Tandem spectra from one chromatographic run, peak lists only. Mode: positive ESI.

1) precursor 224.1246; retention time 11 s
msms <- data.frame(mz = c(51.0223, 51.9387, 52.9469, 53.9376, 58.0677, 62.9307, 63.0189, 65.0390, 76.0273, 77.0380, 78.0392, 91.0528, 92.0543, 129.8956),
  intensity = c(36.23, 23.39, 22.63, 6.43, 21.14, 24.50, 20.25, 43.63, 25.78, 100.00, 8.62, 63.13, 20.35, 9.69))

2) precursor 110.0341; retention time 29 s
msms <- data.frame(mz = c(52.0099, 53.0070, 55.9275, 55.9472, 59.9243),
  intensity = c(51.07, 43.87, 100.00, 55.66, 33.91))

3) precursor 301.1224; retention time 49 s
msms <- data.frame(mz = c(55.9339, 56.9637, 78.0427, 81.0727, 83.0472, 85.0879, 102.9274, 115.0580, 122.9909, 128.8887, 133.9046, 134.8902, 153.0670, 182.9317),
  intensity = c(21.83, 100.00, 44.02, 19.10, 16.66, 59.91, 38.94, 16.00, 12.60, 26.29, 43.55, 62.50, 58.79, 18.57))

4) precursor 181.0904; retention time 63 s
msms <- data.frame(mz = c(50.0080, 51.0168, 52.0244, 55.0119, 64.0203, 65.0316, 66.0354, 70.0547, 75.0152, 77.0298, 78.0343, 86.0021, 91.0424, 101.0251),
  intensity = c(31.08, 100.00, 65.72, 25.81, 25.81, 98.49, 16.28, 29.22, 18.35, 47.71, 29.91, 19.43, 31.76, 17.72))

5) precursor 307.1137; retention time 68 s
msms <- data.frame(mz = c(54.0259, 55.9283, 56.9329, 57.0455, 69.0281, 69.9505, 77.0292, 82.9446, 91.0420, 97.0633, 122.9689, 144.0472, 157.0672, 194.0566),
  intensity = c(100.00, 50.78, 72.61, 68.51, 35.69, 26.10, 76.46, 27.64, 51.03, 47.90, 36.40, 31.67, 35.55, 41.38))

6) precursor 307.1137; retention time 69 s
msms <- data.frame(mz = c(54.9403, 56.0443, 56.9337, 65.0292, 67.0321, 68.0406, 77.0293, 84.0707, 95.9422, 95.9581, 96.9609, 119.0458, 119.0593, 140.0355),
  intensity = c(43.19, 52.73, 100.00, 52.73, 49.93, 43.53, 71.83, 87.45, 63.09, 38.82, 94.68, 43.97, 62.21, 48.05))

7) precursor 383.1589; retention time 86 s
msms <- data.frame(mz = c(55.0474, 56.9594, 59.0455, 72.0706, 77.0298, 82.0622, 105.0253, 109.0819, 114.9433, 115.0399, 120.0299, 136.0223, 223.0346, 284.9893),
  intensity = c(90.58, 21.62, 100.00, 27.37, 46.58, 52.73, 53.81, 73.54, 28.25, 63.82, 33.57, 25.42, 39.31, 15.08))

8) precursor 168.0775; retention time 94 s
msms <- data.frame(mz = c(51.0159, 52.9941, 53.0323, 55.9278, 62.0079, 63.0166, 64.0236, 65.0283, 72.0372, 77.0154, 113.0232, 115.0422, 140.0334, 152.0411),
  intensity = c(28.64, 18.12, 5.10, 9.01, 20.00, 100.00, 15.27, 6.73, 9.08, 4.86, 6.61, 8.48, 7.09, 6.21))

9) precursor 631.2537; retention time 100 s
msms <- data.frame(mz = c(69.0727, 79.0539, 87.0406, 109.0283, 127.0332, 181.1215, 195.0585, 196.0589, 214.0711, 237.9702, 269.0966, 281.1032, 355.1335, 434.1339),
  intensity = c(32.59, 65.43, 89.26, 62.06, 55.91, 34.11, 95.46, 62.65, 40.67, 59.03, 100.00, 36.65, 45.00, 31.91))

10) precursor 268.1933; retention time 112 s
msms <- data.frame(mz = c(66.0385, 67.0406, 77.0298, 91.0428, 107.0470, 115.0406, 118.0511, 128.0478, 129.0516, 139.0367, 166.0473, 167.0526, 168.0577, 182.0759),
  intensity = c(46.53, 28.08, 65.62, 54.39, 43.31, 32.79, 100.00, 30.25, 25.49, 20.58, 55.66, 89.45, 65.62, 25.66))

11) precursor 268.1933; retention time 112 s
msms <- data.frame(mz = c(51.0165, 65.0319, 77.0295, 80.0398, 91.0446, 117.0448, 118.0553, 128.0403, 129.0544, 140.0309, 166.0502, 167.0530, 168.0607, 182.0711),
  intensity = c(64.31, 35.28, 83.94, 77.00, 47.63, 53.96, 24.57, 25.32, 41.28, 21.31, 31.25, 100.00, 71.97, 26.61))

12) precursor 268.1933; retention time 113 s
msms <- data.frame(mz = c(66.0388, 77.0302, 80.0401, 91.0445, 92.0437, 107.0509, 117.0445, 118.0535, 128.0489, 129.0573, 140.0321, 166.0515, 167.0544, 168.0597),
  intensity = c(23.47, 50.54, 23.66, 64.75, 24.54, 25.10, 49.80, 83.11, 48.32, 34.67, 31.13, 27.29, 100.00, 76.90))

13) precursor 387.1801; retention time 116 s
msms <- data.frame(mz = c(51.0182, 65.0315, 69.0261, 77.0298, 79.0454, 80.0482, 91.0439, 93.0591, 103.0429, 105.0585, 106.0614),
  intensity = c(3.87, 4.15, 2.39, 36.50, 31.81, 2.30, 10.75, 2.15, 18.40, 100.00, 7.24))

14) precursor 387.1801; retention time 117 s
msms <- data.frame(mz = c(55.0469, 69.0250, 77.0303, 79.0452, 80.0472, 91.0438, 93.0629, 103.0413, 104.0439, 105.0587, 106.0606),
  intensity = c(2.25, 3.05, 39.40, 51.95, 2.86, 12.34, 3.01, 23.54, 2.29, 100.00, 14.11))

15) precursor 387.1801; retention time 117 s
msms <- data.frame(mz = c(51.0167, 65.0325, 69.0252, 77.0295, 79.0451, 80.0509, 91.0450, 93.0599, 103.0425, 105.0583, 106.0595, 287.9327),
  intensity = c(3.05, 6.03, 4.42, 49.10, 45.97, 4.17, 8.71, 4.95, 22.67, 100.00, 8.56, 2.29))

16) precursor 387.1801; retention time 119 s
msms <- data.frame(mz = c(51.0172, 52.0184, 56.0424, 65.0300, 77.0305, 79.0456, 80.0474, 88.0108, 91.0437, 103.0420, 105.0588, 106.0616, 234.0842),
  intensity = c(2.40, 3.95, 3.30, 3.92, 50.34, 32.20, 2.16, 9.14, 13.93, 22.46, 100.00, 6.73, 2.04))

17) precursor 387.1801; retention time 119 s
msms <- data.frame(mz = c(51.0313, 65.0489, 66.0579, 73.0084, 77.0517, 79.0680, 88.0375, 91.0683, 103.0713, 104.0782, 105.0877, 106.0907, 154.0866, 217.1248),
  intensity = c(3.18, 4.25, 2.72, 3.89, 48.78, 49.98, 3.27, 5.91, 19.70, 4.94, 100.00, 6.45, 3.14, 3.00))

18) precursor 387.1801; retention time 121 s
msms <- data.frame(mz = c(53.0309, 65.0316, 77.0304, 78.0325, 79.0451, 91.0440, 103.0433, 104.0487, 105.0577, 106.0619),
  intensity = c(2.44, 2.71, 28.49, 6.30, 49.05, 3.58, 17.92, 3.57, 100.00, 9.00))

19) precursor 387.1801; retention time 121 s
msms <- data.frame(mz = c(51.0168, 77.0302, 79.0461, 80.0493, 91.0432, 103.0414, 104.0482, 105.0585, 106.0613),
  intensity = c(3.51, 38.35, 37.23, 2.43, 6.71, 17.77, 3.16, 100.00, 8.81))

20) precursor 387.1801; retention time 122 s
msms <- data.frame(mz = c(51.0167, 55.0112, 65.0292, 77.0299, 78.0315, 79.0459, 80.0466, 91.0454, 103.0429, 104.0498, 105.0581, 106.0606),
  intensity = c(5.11, 3.70, 4.12, 51.95, 3.50, 38.06, 5.26, 7.17, 24.23, 6.53, 100.00, 10.10))

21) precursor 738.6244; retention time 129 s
msms <- data.frame(mz = c(55.0311, 57.0116, 57.0466, 58.0414, 59.0491, 60.0555, 69.0422, 71.0564, 81.0365, 87.0086, 144.0437, 162.0461, 236.0538, 237.0555),
  intensity = c(3.50, 6.03, 9.98, 47.68, 12.93, 14.03, 4.21, 5.34, 5.12, 4.03, 7.45, 5.46, 100.00, 5.88))

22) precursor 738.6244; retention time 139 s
msms <- data.frame(mz = c(57.0272, 57.0633, 58.0585, 59.0661, 60.0738, 69.0612, 71.0775, 75.0355, 83.0745, 85.0921, 144.0846, 162.0918, 236.1236, 237.1230),
  intensity = c(5.31, 5.92, 45.04, 30.69, 14.71, 9.53, 9.34, 5.91, 4.92, 4.64, 13.93, 5.32, 100.00, 10.65))

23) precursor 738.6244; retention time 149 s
msms <- data.frame(mz = c(55.0634, 57.0432, 57.0797, 58.0747, 59.0826, 60.0908, 69.0814, 71.0985, 85.0420, 85.1152, 144.1245, 162.1383, 236.1892, 237.1895),
  intensity = c(3.56, 5.27, 13.10, 43.58, 17.79, 13.12, 9.00, 4.22, 3.72, 6.52, 13.83, 3.60, 100.00, 10.14))

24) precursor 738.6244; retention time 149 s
msms <- data.frame(mz = c(57.0803, 58.0756, 59.0831, 60.0907, 69.0808, 71.0973, 75.0567, 83.1001, 87.0581, 95.1013, 144.1279, 162.1413, 236.1904, 237.1927),
  intensity = c(10.07, 36.23, 24.94, 14.33, 4.32, 7.54, 6.12, 7.06, 5.01, 4.76, 12.70, 6.95, 100.00, 12.74))

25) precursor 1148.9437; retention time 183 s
msms <- data.frame(mz = c(71.0849, 144.1014, 162.1121, 236.1485, 456.3658, 474.3788, 475.3793, 476.3781, 480.3658, 498.3775, 499.3774, 736.6080, 737.6104, 738.6127),
  intensity = c(7.29, 9.41, 5.43, 55.13, 13.96, 99.02, 27.42, 5.59, 10.19, 32.03, 6.67, 100.00, 55.96, 21.39))

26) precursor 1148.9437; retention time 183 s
msms <- data.frame(mz = c(58.0645, 144.1000, 162.1121, 236.1476, 237.1505, 456.3669, 474.3789, 475.3778, 480.3661, 498.3761, 499.3728, 736.6078, 737.6106, 738.6124),
  intensity = c(5.08, 8.12, 5.78, 48.39, 4.53, 15.15, 96.14, 23.57, 6.56, 25.22, 6.85, 100.00, 51.66, 13.94))

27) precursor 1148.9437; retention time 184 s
msms <- data.frame(mz = c(58.0647, 144.0998, 236.1488, 456.3654, 474.3789, 475.3796, 476.3814, 480.3676, 498.3759, 499.3783, 736.6083, 737.6086, 738.6125, 739.6186),
  intensity = c(8.00, 12.22, 50.39, 16.31, 100.00, 24.96, 6.50, 9.81, 26.22, 10.58, 99.02, 69.19, 19.12, 6.74))

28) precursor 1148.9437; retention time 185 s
msms <- data.frame(mz = c(58.0644, 60.0810, 144.1030, 236.1480, 456.3687, 457.3679, 474.3792, 475.3805, 480.3670, 498.3787, 499.3807, 736.6088, 737.6093, 738.6143),
  intensity = c(9.48, 4.17, 4.86, 42.33, 12.81, 6.70, 84.33, 29.66, 6.76, 26.66, 6.73, 100.00, 61.47, 15.52))

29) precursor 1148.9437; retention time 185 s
msms <- data.frame(mz = c(59.0732, 144.1015, 236.1493, 237.1534, 456.3688, 457.3651, 474.3782, 475.3802, 480.3607, 498.3761, 499.3788, 736.6090, 737.6108, 738.6143),
  intensity = c(4.05, 9.03, 51.42, 3.93, 13.38, 5.22, 79.44, 17.91, 7.87, 20.90, 9.04, 100.00, 58.35, 14.45))

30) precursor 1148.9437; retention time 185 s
msms <- data.frame(mz = c(58.0639, 144.1007, 236.1486, 456.3675, 457.3657, 474.3780, 475.3789, 480.3650, 498.3782, 499.3814, 736.6061, 737.6084, 738.6135, 739.6170),
  intensity = c(3.58, 9.71, 49.41, 10.99, 3.51, 89.40, 20.57, 9.92, 22.36, 9.50, 100.00, 53.17, 13.90, 3.77))

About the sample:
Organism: Antarctic bacteria
Acquired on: Agilent QTOF
Study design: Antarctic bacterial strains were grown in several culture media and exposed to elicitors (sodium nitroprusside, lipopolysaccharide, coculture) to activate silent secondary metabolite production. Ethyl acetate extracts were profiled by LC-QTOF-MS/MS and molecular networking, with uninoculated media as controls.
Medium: CGA
Data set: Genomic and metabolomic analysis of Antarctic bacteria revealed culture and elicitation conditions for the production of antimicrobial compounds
